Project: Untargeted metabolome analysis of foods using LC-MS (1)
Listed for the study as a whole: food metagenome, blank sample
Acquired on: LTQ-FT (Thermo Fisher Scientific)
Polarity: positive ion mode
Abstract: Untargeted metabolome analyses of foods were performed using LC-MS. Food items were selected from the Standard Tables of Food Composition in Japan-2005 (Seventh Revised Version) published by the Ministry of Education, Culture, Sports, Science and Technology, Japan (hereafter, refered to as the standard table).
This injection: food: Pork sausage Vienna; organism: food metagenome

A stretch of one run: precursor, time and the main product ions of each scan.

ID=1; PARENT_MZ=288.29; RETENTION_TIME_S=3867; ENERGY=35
Peak m/z  Abund %
87.9763  15
106.0255  100
170.1338  7
174.8897  52
211.0169  5
231.1464  7
239.1914  13
243.2710  12
246.8924  20
253.1328  9
256.2768  8
257.0898  13
271.1491  57
272.0930  6

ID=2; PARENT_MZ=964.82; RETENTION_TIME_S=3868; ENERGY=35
Peak m/z  Abund %
420.0167  12
574.4475  10
664.2115  19
680.3312  17
811.1048  100
848.9971  25
866.7344  21
871.1475  12
908.8995  23
931.1235  74
937.9914  67
946.6272  41

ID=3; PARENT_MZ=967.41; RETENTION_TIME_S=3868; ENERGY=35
Peak m/z  Abund %
523.1401  9
621.2296  16
735.3493  17
778.0726  9
799.7387  14
844.5904  100
894.4687  9
900.5575  78
903.8825  13
930.7563  14
949.5247  56

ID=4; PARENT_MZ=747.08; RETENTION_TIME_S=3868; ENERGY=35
Peak m/z  Abund %
585.4329  31
597.4031  20
620.5601  41
643.0610  20
646.8311  27
657.3877  82
663.0818  25
668.5583  88
690.5555  20
698.4656  36
702.4539  24
715.2799  23
728.3455  100
729.1136  37

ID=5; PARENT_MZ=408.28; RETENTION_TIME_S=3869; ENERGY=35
Peak m/z  Abund %
233.4690  71
341.3372  79
363.4695  10
372.8126  100
391.5794  14

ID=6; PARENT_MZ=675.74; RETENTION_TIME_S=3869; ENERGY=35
Peak m/z  Abund %
397.0536  30
508.2594  30
521.3781  27
522.2108  27
538.2577  32
565.7967  62
573.3429  51
589.9474  27
599.6599  26
618.9243  36
643.2524  54
656.9492  100
657.8229  61
658.7624  70

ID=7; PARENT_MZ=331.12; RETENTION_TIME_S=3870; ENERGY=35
Peak m/z  Abund %
209.0959  19
210.0098  23
211.1365  30
220.9887  20
225.1803  72
238.0191  62
239.0884  19
243.0823  40
253.0510  79
271.1260  63
281.1921  47
284.1076  35
299.2052  73
313.1070  100

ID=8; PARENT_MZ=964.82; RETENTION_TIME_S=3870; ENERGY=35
Peak m/z  Abund %
292.2280  10
352.0477  8
410.7887  13
544.9046  13
679.8105  15
770.3938  31
783.8206  22
809.2765  35
821.8257  20
906.9348  100
928.4255  7
931.5146  65
936.5661  100
947.1079  50

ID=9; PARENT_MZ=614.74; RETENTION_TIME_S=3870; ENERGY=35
Peak m/z  Abund %
246.1182  19
285.2520  33
309.2182  20
310.1907  20
330.8804  18
335.3955  18
567.8941  19
568.5193  45
579.4647  50
583.3502  39
586.5496  50
587.5222  22
596.3314  100
597.3971  98

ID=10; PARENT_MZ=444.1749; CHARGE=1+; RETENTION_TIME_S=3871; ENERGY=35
Peak m/z  Abund %
184.1089  26
313.2858  16
322.2291  12
331.2180  100
352.2221  13
357.0904  31
358.0685  28
383.4441  11
384.2130  51
393.8239  14
395.1135  34
403.3000  16
425.4662  32
426.2010  61

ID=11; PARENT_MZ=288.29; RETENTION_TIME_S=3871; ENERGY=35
Peak m/z  Abund %
87.9327  31
105.8972  67
175.0313  55
202.9873  12
225.2039  11
229.1471  9
241.2519  11
247.2543  19
253.1473  10
256.0480  9
257.1658  30
269.8911  25
270.8027  100
273.3044  13

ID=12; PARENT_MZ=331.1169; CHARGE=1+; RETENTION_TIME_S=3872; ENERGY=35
Peak m/z  Abund %
183.0090  19
211.0440  44
225.1299  65
238.0880  55
239.1131  23
243.2010  41
253.1058  60
270.9943  60
281.0937  46
284.1594  34
299.2140  100
300.1797  26
303.2754  18
313.1485  45

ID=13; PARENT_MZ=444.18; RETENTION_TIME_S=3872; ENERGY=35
Peak m/z  Abund %
184.0648  6
299.1851  7
331.2050  100
342.0814  6
356.1539  6
357.2864  10
358.2053  8
383.0960  13
384.2308  16
408.3136  8
409.2598  8
425.2412  6
426.3345  29
427.0657  12

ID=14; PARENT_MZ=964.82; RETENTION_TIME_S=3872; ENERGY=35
Peak m/z  Abund %
336.3638  66
511.9309  27
597.2260  15
691.2123  15
780.0319  15
863.6973  26
906.7892  33
927.7505  100
942.5366  56
946.5585  24
947.8328  3

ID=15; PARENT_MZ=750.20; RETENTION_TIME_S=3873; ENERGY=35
Peak m/z  Abund %
244.7415  29
329.2124  28
366.1898  46
579.5605  13
615.4468  37
616.4647  100
663.8893  53
713.5579  28
714.2203  60
718.3574  33
731.3016  23
732.7557  19

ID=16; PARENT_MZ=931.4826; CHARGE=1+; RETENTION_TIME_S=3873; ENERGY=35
Peak m/z  Abund %
282.2405  18
349.1311  100
395.2405  21
463.5169  18
502.5257  32
599.8825  15
624.3644  20
625.5115  33
672.6119  22
697.4233  61
751.6712  16
845.5706  89
868.6987  32
895.7491  71

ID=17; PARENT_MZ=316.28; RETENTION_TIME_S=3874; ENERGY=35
Peak m/z  Abund %
227.0251  5
239.1916  2
267.2659  3
280.2834  62
298.2466  100
299.0942  11
307.0240  2

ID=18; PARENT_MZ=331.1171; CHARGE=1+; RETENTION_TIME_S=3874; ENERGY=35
Peak m/z  Abund %
183.0583  30
210.0325  28
211.1247  65
225.1324  78
238.0761  80
239.0552  35
243.0963  36
253.0932  85
271.1958  57
281.0389  68
284.0169  34
299.0937  100
303.2680  33
313.2579  44

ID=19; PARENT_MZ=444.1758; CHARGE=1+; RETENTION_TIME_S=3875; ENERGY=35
Peak m/z  Abund %
190.1441  6
331.0975  100
357.4052  8
358.4091  8
383.2609  14
384.3489  22
398.3036  12
403.1687  16
411.2811  6
413.7785  14
425.8130  23
426.6657  23
429.1566  15
435.0100  10

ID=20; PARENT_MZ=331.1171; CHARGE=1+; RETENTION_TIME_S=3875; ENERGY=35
Peak m/z  Abund %
153.0820  8
166.9473  6
178.9196  7
181.0798  13
241.0628  8
245.2241  9
255.0992  6
269.2037  20
273.1002  48
283.2496  6
287.2390  14
301.1718  100
305.0307  17
315.1968  15

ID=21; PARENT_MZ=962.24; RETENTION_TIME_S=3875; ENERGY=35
Peak m/z  Abund %
275.1080  16
514.9513  11
712.6968  10
836.0954  71
863.3047  42
908.9838  13
926.4207  83
932.0203  31
936.8953  100
943.2825  9

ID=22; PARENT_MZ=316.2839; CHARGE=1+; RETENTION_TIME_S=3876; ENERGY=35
Peak m/z  Abund %
221.2041  2
252.9460  3
262.3163  4
263.2860  2
267.1170  3
280.2942  58
281.1446  3
285.1370  2
288.1440  4
298.2415  100
299.2026  10

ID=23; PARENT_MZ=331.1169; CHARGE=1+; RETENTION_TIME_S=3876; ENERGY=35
Peak m/z  Abund %
153.0802  7
179.0792  6
181.0986  28
193.0402  6
239.1395  6
241.2202  10
245.2074  8
269.0411  19
273.1983  39
287.1563  9
300.3251  9
301.1897  100
305.1544  14
315.1033  14

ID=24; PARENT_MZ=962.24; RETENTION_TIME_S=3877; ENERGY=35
Peak m/z  Abund %
527.6376  9
716.2593  48
778.7977  40
843.6151  100
916.3509  44

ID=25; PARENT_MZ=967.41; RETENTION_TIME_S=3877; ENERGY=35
Peak m/z  Abund %
480.4446  43
770.3445  28
793.3489  47
905.0905  82
937.5267  100
949.9952  21

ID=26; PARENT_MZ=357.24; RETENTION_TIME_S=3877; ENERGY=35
Peak m/z  Abund %
185.1761  2
245.2885  3
297.3238  2
325.1390  5
329.2492  3
330.2927  2
339.2266  100
340.3196  3
342.1863  4

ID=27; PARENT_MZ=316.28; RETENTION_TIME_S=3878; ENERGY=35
Peak m/z  Abund %
227.0822  3
233.1541  2
239.2663  3
250.2551  2
263.1825  3
267.1198  2
268.3022  2
280.2599  51
281.2163  3
285.1357  2
288.0674  3
298.2334  100
298.9876  7

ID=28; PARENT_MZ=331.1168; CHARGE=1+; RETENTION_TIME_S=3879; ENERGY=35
Peak m/z  Abund %
119.0180  5
152.9990  10
179.0512  11
181.1153  33
223.1163  7
241.1488  15
245.1594  19
269.1473  42
273.1154  49
283.3126  10
287.0983  15
301.1555  100
305.0398  11
315.1939  21

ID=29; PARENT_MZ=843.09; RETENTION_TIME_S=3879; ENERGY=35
Peak m/z  Abund %
319.7948  36
439.4191  47
549.3221  23
575.6537  37
617.3972  30
665.2734  57
666.3563  24
667.3184  61
706.3644  37
738.4374  42
783.5344  25
810.3162  25
814.9196  34
819.4555  100

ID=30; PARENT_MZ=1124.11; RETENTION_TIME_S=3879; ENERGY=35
Peak m/z  Abund %
376.0623  12
965.1106  100
972.3519  9
991.0675  19
1031.5198  16
1087.3201  15
1103.1410  19
1105.4785  41

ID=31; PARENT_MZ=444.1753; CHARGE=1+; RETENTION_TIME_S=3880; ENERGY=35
Peak m/z  Abund %
236.8620  12
291.1566  22
294.1408  14
297.3613  14
331.3099  15
332.2682  100
358.1829  21
391.1561  22
399.2385  61
407.3465  12
412.9760  15
427.2285  16
435.7790  28
436.7451  31

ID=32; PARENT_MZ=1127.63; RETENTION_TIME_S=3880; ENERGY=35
Peak m/z  Abund %
380.0516  35
601.8490  17
633.4052  26
936.8110  44
1029.4493  47
1057.3762  100
1109.2700  36

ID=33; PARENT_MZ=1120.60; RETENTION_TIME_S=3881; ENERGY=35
Peak m/z  Abund %
621.4597  93
727.6483  53
817.7676  69
879.4686  47
917.6907  22
1053.2814  15
1055.9028  11
1081.7271  15
1102.4457  100

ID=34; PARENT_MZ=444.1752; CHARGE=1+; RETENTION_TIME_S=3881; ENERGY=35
Peak m/z  Abund %
193.1901  7
296.7878  12
317.1602  6
325.3408  6
328.9508  6
331.0846  22
332.1978  100
385.1523  11
399.0959  11
409.3900  12
427.4490  10
428.9947  11
432.4028  15
435.3112  10

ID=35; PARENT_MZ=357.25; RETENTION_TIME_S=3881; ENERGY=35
Peak m/z  Abund %
316.0256  5
321.3059  8
325.1622  5
329.0871  3
339.2289  100

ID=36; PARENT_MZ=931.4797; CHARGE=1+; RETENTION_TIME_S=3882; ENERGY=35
Peak m/z  Abund %
301.0455  100
625.5985  27
672.4300  25
691.0355  21
708.2896  86
713.3823  52
736.6403  93
755.8139  42
797.7709  69
804.0061  21
875.5175  85
882.2466  42
896.4197  56
914.8333  62

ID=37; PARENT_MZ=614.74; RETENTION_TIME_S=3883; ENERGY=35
Peak m/z  Abund %
267.2707  37
327.1590  39
359.3640  34
386.3344  37
427.3365  26
449.2538  44
533.0433  45
568.3467  26
578.8690  30
581.8463  37
586.5220  46
596.1380  100
597.1832  48
605.9570  62

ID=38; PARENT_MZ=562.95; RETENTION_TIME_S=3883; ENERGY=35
Peak m/z  Abund %
279.9119  24
295.2748  24
365.1188  44
381.1544  21
440.2402  24
495.2365  19
502.2128  48
503.9557  24
516.3582  19
540.1598  35
544.1538  45
545.2006  100
553.2535  25
553.9323  79

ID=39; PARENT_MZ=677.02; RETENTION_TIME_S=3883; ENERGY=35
Peak m/z  Abund %
319.1238  49
331.3054  50
402.1379  49
415.2866  72
436.3201  43
444.8160  41
454.2872  46
541.2231  50
566.4337  49
595.2092  34
603.0261  55
639.7896  35
657.9864  39
658.8990  100

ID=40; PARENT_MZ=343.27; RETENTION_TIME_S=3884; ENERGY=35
Peak m/z  Abund %
212.9701  3
255.2520  2
315.1234  5
325.2310  100
328.2903  4
329.1302  2

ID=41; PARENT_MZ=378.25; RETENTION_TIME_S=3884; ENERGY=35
Peak m/z  Abund %
139.0664  20
140.8878  37
167.1363  13
179.1603  24
225.8554  10
227.7909  13
278.2697  11
288.9730  15
291.2558  20
318.2157  14
332.3398  31
342.7273  73
360.0826  92
361.0130  100

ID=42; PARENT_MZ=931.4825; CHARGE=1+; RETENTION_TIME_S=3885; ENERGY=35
Peak m/z  Abund %
288.1299  21
407.2501  42
510.7480  71
580.8349  100
606.5345  38
624.2648  85
724.6210  36
767.6287  68
873.7048  46
884.8175  21
888.7543  55
895.2131  52
896.7730  69
914.0032  22

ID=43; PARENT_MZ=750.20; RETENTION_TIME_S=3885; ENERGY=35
Peak m/z  Abund %
330.0609  27
389.4282  36
418.0815  44
493.5495  29
527.2153  32
569.5976  42
574.1313  41
583.3483  27
609.7710  41
619.9081  24
643.8931  42
700.0468  100
724.8680  88
732.5991  62

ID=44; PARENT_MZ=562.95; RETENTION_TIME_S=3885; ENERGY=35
Peak m/z  Abund %
287.2912  34
317.0853  53
329.8737  53
368.9882  76
394.3810  100
409.2147  54
419.1050  39
488.5916  89
513.1863  34
529.0656  43
531.3603  56
545.3812  74
548.1959  60
554.0399  30

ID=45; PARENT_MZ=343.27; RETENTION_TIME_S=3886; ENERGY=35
Peak m/z  Abund %
193.0459  2
307.3457  3
315.1681  2
325.3478  100

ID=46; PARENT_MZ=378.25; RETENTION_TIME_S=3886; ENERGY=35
Peak m/z  Abund %
121.1115  10
152.9689  9
223.9101  20
247.2615  7
288.9976  15
291.3489  9
330.9453  9
332.3697  32
342.7634  46
346.3976  10
360.1692  100
361.0692  44
362.8283  6
368.7572  14

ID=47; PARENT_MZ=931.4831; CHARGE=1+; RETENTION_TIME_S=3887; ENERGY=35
Peak m/z  Abund %
282.2259  8
397.2374  14
426.2837  46
444.6749  17
588.1647  17
595.5790  100
603.3488  46
624.8027  17
689.5166  45
812.5590  31
851.5475  16
884.9049  85
888.6564  31
913.3728  11

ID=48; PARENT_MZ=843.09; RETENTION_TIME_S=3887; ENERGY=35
Peak m/z  Abund %
545.3963  44
568.8485  27
608.3773  27
665.4322  38
666.4474  66
667.3382  100
668.3963  70
738.4704  54
739.5746  30
782.4183  73
802.9877  27
807.2439  28
824.6417  44
825.3492  46

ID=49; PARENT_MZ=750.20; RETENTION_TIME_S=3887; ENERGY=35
Peak m/z  Abund %
280.1448  59
403.0458  57
489.7939  100
493.1515  46
507.6053  50
587.6214  42
595.3807  41
618.9617  46
674.2882  53
675.9752  55
689.4042  46
705.7333  52
731.3149  64
740.2936  100

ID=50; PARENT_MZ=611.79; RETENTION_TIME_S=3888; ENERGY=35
Peak m/z  Abund %
313.2963  46
386.4125  33
430.2496  57
436.1223  26
476.2625  56
498.0999  100
550.4062  37
565.8182  34
567.4403  31
568.4885  28
578.2101  27
583.3651  69
593.4127  90
594.2066  31

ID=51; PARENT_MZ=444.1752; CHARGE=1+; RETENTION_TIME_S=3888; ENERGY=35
Peak m/z  Abund %
193.0498  16
312.3864  17
332.2749  100
357.3405  15
379.8370  20
395.3086  16
398.9934  33
400.3687  21
409.3572  21
411.3383  29
413.3013  17
426.2534  49
427.1819  52
436.3200  24

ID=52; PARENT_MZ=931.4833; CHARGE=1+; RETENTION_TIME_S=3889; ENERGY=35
Peak m/z  Abund %
264.2823  33
308.0169  19
457.4103  37
530.6929  49
606.4908  22
624.6008  23
665.5295  36
675.2684  24
715.0003  13
757.2144  23
770.6485  18
843.3452  20
895.0321  20
913.2537  100

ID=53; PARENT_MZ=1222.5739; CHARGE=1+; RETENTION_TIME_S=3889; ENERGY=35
Peak m/z  Abund %
624.5195  64
778.0327  28
835.1107  28
848.2682  23
863.7865  30
878.2006  37
879.0232  30
890.0940  37
931.4995  100
969.8722  49
989.9552  37
1089.9565  80
1131.9329  24
1186.4055  33

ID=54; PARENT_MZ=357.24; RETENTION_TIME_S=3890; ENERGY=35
Peak m/z  Abund %
263.1820  2
292.8734  3
297.1360  2
310.8073  3
321.3200  9
325.3074  7
326.3568  2
329.2032  4
339.2162  100
340.3203  2
342.1665  4

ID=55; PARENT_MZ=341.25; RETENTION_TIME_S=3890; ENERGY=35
Peak m/z  Abund %
160.9813  3
228.8846  2
253.1550  3
281.2043  4
291.1793  2
297.3506  2
304.9686  5
309.2661  7
313.2106  4
323.2294  100

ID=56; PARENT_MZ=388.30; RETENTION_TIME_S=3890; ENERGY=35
Peak m/z  Abund %
145.0646  40
191.1310  28
209.2398  79
221.1406  19
234.2387  20
311.1327  67
329.2161  65
339.0764  25
353.0675  32
356.0953  19
357.0872  22
360.3422  16
370.1616  100
371.1842  45

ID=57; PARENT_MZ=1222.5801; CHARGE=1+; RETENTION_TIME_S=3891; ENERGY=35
Peak m/z  Abund %
458.1781  9
462.4319  19
563.1898  8
606.4919  10
624.4402  56
725.6263  7
878.0396  16
931.3767  91
978.3047  15
990.3501  8
991.3158  7
1090.0217  100
1090.7097  7
1204.6450  7

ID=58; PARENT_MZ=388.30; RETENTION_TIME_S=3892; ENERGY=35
Peak m/z  Abund %
167.1837  20
175.0826  22
191.0835  48
209.1318  57
227.1514  43
270.9231  15
311.2664  56
329.1566  68
349.8018  18
352.1980  16
357.1801  31
360.1701  25
370.1724  100
371.1015  70

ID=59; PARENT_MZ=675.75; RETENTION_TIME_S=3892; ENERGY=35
Peak m/z  Abund %
340.3187  12
371.1902  12
374.3740  21
466.1024  15
509.1581  15
538.2787  17
546.2071  24
593.3651  18
595.9893  11
631.4468  26
639.1902  46
647.9561  15
657.3695  100
658.4864  41

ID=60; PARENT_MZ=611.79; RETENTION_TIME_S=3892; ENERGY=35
Peak m/z  Abund %
253.2532  17
449.2043  13
452.4402  14
515.2164  17
516.0093  14
553.5208  19
565.5015  46
567.2253  24
575.3078  15
583.5681  20
593.3739  100
594.3090  93
595.2579  21
602.9951  13
